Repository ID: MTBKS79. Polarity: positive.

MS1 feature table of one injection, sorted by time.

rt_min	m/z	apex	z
21.40	382.029	2.0e4	-
21.43	540.593	9.0e3	-
21.46	188.019	1.6e4	-
21.55	266.232	4.2e4	-
21.55	470.357	2.5e4	-
21.55	142.097	1.2e4	-
21.55	834.909	9.4e3	-
21.58	212.118	2.4e4	-
21.58	117.590	1.0e4	-
21.58	405.209	9.9e3	-
21.65	212.118	3.5e4	-
21.65	379.044	8.5e3	-
21.73	249.206	1.7e4	-
21.73	189.018	1.1e4	-
21.76	517.155	1.9e4	-
21.76	304.634	1.7e4	-
21.76	818.898	9.0e3	-
21.79	198.185	1.2e4	-
21.79	117.590	1.1e4	-
21.83	469.353	4.9e4	-
21.83	224.185	2.0e4	-
21.83	117.589	1.1e4	-
21.89	381.035	2.4e4	-
21.89	198.185	1.4e4	-
21.98	308.000	1.3e4	-
22.05	381.035	2.5e4	-
22.05	224.185	1.9e4	-
22.05	726.359	1.9e4	-
22.08	1147.756	1.8e4	-
22.08	811.901	1.2e4	-
22.11	266.232	4.6e4	-
22.11	811.401	2.9e4	-
22.11	818.913	2.7e4	-
22.11	610.211	1.7e4	-
22.11	493.116	1.5e4	-
22.11	324.207	1.1e4	-
22.11	294.264	1.0e4	-
22.11	559.362	9.9e3	-
22.17	1132.736	8.7e3	-
22.17	810.955	8.6e3	-
22.20	382.029	2.2e4	-
22.23	249.206	1.8e4	-
22.27	117.590	9.7e3	-
22.33	224.185	1.6e4	-
22.39	249.206	1.3e4	-
22.39	309.997	1.0e4	-
22.42	541.281	2.0e4	-
22.45	697.233	3.4e4	-
22.45	324.207	1.2e4	-
22.48	610.273	2.0e4	-
22.48	819.415	8.6e3	-
22.52	304.634	1.5e4	-
22.52	224.185	1.3e4	-
22.52	657.265	9.2e3	-
22.55	470.356	2.4e4	-
22.55	189.018	1.1e4	-
22.55	810.453	9.0e3	-
22.60	811.903	1.1e4	-
22.64	353.170	3.7e4	-
22.64	1495.799	1.7e4	-
22.67	310.067	4.0e4	-
22.67	382.029	2.1e4	-
22.67	493.116	1.1e4	-
22.73	381.035	2.4e4	-
22.73	224.185	1.6e4	-
22.73	198.185	1.3e4	-
22.73	610.296	1.2e4	-
22.80	469.353	5.1e4	-
22.80	380.037	1.6e4	-
22.85	249.206	1.9e4	-
22.85	142.097	1.2e4	-
22.85	324.207	1.1e4	-
22.85	377.047	1.0e4	-
22.88	188.019	1.7e4	-
22.88	188.017	1.7e4	-
22.91	914.348	1.3e4	-
22.91	1102.738	9.7e3	-
22.91	1123.599	9.4e3	-
22.94	611.187	5.7e4	1
22.94	306.091	4.8e4	-
22.94	683.124	1.7e4	-
22.94	351.155	1.6e4	-
22.94	308.000	1.4e4	-
22.94	962.959	1.4e4	2
22.94	914.317	1.3e4	-
22.94	545.943	9.9e3	-
22.97	394.113	2.8e4	-
22.97	628.202	1.4e4	-
23.03	320.113	2.5e4	-
23.03	355.150	2.2e4	-
23.08	381.035	2.8e4	-
23.08	249.206	1.6e4	-
23.11	610.273	2.0e4	-
23.11	1147.756	1.6e4	-
23.11	1119.768	9.4e3	-
23.15	224.185	2.2e4	-
23.15	117.590	1.1e4	-
23.15	559.363	1.1e4	-
23.21	382.029	2.2e4	-
23.21	267.236	9.4e3	-
